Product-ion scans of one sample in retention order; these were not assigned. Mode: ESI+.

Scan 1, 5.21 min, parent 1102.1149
m/z:
199.1071 227.1021 249.1271 326.1700 327.1723 342.1805 455.2641 472.2928 475.2206 476.2252 477.2209 583.3237 584.3278 603.2787 638.3528 751.4335 809.4158 908.4854 1046.6267 1057.5377 1058.5400 1059.5419
rel_int:
6.3 35.1 7.8 38.8 6.2 8.9 13.6 5.6 100.0 22.7 7.5 37.0 12.3 9.0 5.5 11.7 5.4 5.4 8.2 35.4 22.0 9.1

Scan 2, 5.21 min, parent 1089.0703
m/z:
120.0804 187.1429 201.1227 219.1334 226.1191 295.1390 296.1606 323.1709 392.1930 393.1967 395.2259 410.2026 491.2592 509.2721 526.2703 527.2760 622.3572 640.3658 641.3667 673.3362 840.4783 841.4800
rel_int:
38.6 21.5 23.3 18.4 18.3 21.7 19.3 73.4 100.0 29.1 31.8 60.9 63.8 23.1 34.8 25.0 21.2 92.0 35.5 24.6 37.5 18.4

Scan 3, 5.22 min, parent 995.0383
m/z:
136.0752 185.1633 197.1288 199.1076 213.1599 227.1018 249.1256 296.1960 326.1700 340.1604 342.1805 455.2646 475.2207 476.2257 537.3013 583.3229 584.3269 620.3419 638.3514 908.4870 944.5099 945.0078
rel_int:
16.2 16.8 19.2 20.1 24.6 63.1 20.6 25.2 42.0 15.6 26.2 36.6 88.0 19.8 16.5 100.0 32.5 17.4 39.5 21.1 21.3 26.8

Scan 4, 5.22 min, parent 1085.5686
m/z:
120.0808 201.1240 212.1383 219.1337 295.1403 296.1579 323.1711 392.1917 393.1944 395.2279 410.2031 411.2056 481.2747 491.2607 492.2661 509.2700 526.2701 640.3643 641.3697 673.3341 840.4781 841.4840
rel_int:
40.7 22.7 19.2 24.0 19.3 18.6 74.2 95.1 21.1 27.2 63.1 20.6 20.0 69.5 23.1 27.1 31.1 100.0 31.9 18.3 32.1 17.5

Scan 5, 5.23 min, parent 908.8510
m/z:
120.0812 173.1275 199.1067 201.1228 226.1195 227.1021 245.1241 296.1965 326.1718 340.1621 342.1826 410.2013 453.2454 455.2607 457.2636 458.2720 583.3247 584.3211 635.3527 638.3508 653.3608 654.3651
rel_int:
34.1 32.4 30.9 28.3 26.3 81.0 22.5 24.2 55.0 48.4 32.0 24.0 51.4 32.0 72.8 22.3 100.0 27.9 22.3 35.2 73.4 22.4

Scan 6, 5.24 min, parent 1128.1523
m/z:
233.1639 261.1592 262.1617 292.1282 374.2430 375.2458 405.2122 421.1704 441.3055 509.3117 534.2544 537.3060 665.3647 666.3645 794.4069 795.4086 1012.5699 1013.0711 1069.6118 1094.6669 1103.6113 1128.1519
rel_int:
17.9 52.5 8.6 13.3 45.9 11.4 13.6 16.4 30.2 9.2 9.3 16.5 17.1 9.1 44.9 19.1 11.2 10.7 10.0 9.0 10.3 100.0

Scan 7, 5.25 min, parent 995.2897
m/z:
120.0807 136.0745 197.1281 199.1067 213.1593 227.1014 249.1267 296.1973 326.1712 340.1607 342.1814 392.1901 455.2638 475.2198 476.2223 537.2979 583.3223 584.3248 638.3477 640.3629 944.5101 945.0068
rel_int:
23.4 20.1 22.1 21.3 24.6 59.9 24.0 22.9 40.8 20.7 21.5 23.4 31.4 79.0 21.6 19.7 100.0 34.3 45.8 20.3 19.9 26.2

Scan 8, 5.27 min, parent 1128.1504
m/z:
211.1442 233.1631 258.1070 261.1587 292.1284 374.2431 375.2454 405.2115 421.1698 441.3062 509.3114 534.2529 537.3077 665.3618 666.3669 681.3220 794.4062 795.4054 1012.5754 1013.0693 1103.6167 1128.1519
rel_int:
13.0 22.7 13.1 75.4 18.1 55.1 15.2 19.4 21.4 37.3 11.7 11.5 18.5 18.6 10.8 11.5 49.7 21.4 11.3 12.3 11.2 100.0

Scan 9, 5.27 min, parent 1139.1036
m/z:
120.0807 173.1276 201.1229 284.1589 295.1385 302.1700 323.1704 392.1914 393.1949 395.2278 410.2013 481.2744 491.2607 492.2589 509.2706 526.2670 543.3142 640.3643 641.3674 673.3380 787.4337 840.4794
rel_int:
15.5 24.1 22.3 10.4 9.0 18.8 36.8 44.6 9.6 14.5 32.1 8.8 36.7 8.9 16.0 13.2 11.7 100.0 30.5 13.1 9.8 12.0

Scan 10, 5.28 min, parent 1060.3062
m/z:
120.0802 201.1241 219.1335 323.1703 332.2158 392.1917 395.2306 410.2014 481.2751 491.2603 492.2634 509.2688 526.2709 527.2769 622.3535 673.3386 708.3275 821.4181 840.4799 841.4883 908.8025 909.1385
rel_int:
34.6 27.6 35.1 62.4 25.4 100.0 28.5 72.2 22.1 62.4 21.8 27.4 24.9 22.4 26.8 19.7 23.7 21.9 70.3 22.1 21.5 21.3

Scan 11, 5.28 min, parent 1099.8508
m/z:
201.1224 226.1152 296.1963 300.1910 326.1707 340.1616 341.1769 453.2449 463.2578 583.3221 638.3496 714.8797 715.3799 715.8814 716.3826 846.4412 933.5347 968.0178 968.5183 1032.6063 1033.6100 1071.5864
rel_int:
13.8 10.2 15.6 29.9 10.2 34.4 14.3 19.4 12.4 15.5 18.9 100.0 67.4 35.6 13.0 11.4 14.6 15.1 16.8 30.6 20.9 10.2

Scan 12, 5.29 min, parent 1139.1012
m/z:
120.0809 173.1274 187.1431 201.1233 212.1390 284.1597 295.1382 302.1678 323.1700 392.1926 393.1936 395.2274 410.2034 491.2606 509.2708 526.2701 527.2784 543.3126 640.3647 641.3663 673.3361 840.4783
rel_int:
15.1 25.9 10.1 19.5 9.7 10.3 10.6 16.1 33.4 49.7 9.7 14.9 34.0 33.5 14.5 15.3 9.3 11.6 100.0 32.1 12.7 14.7

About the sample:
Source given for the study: food metagenome
MS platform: maXis
Sample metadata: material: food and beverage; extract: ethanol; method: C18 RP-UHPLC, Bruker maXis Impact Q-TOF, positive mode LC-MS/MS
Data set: Global Foodomics dataset 3500
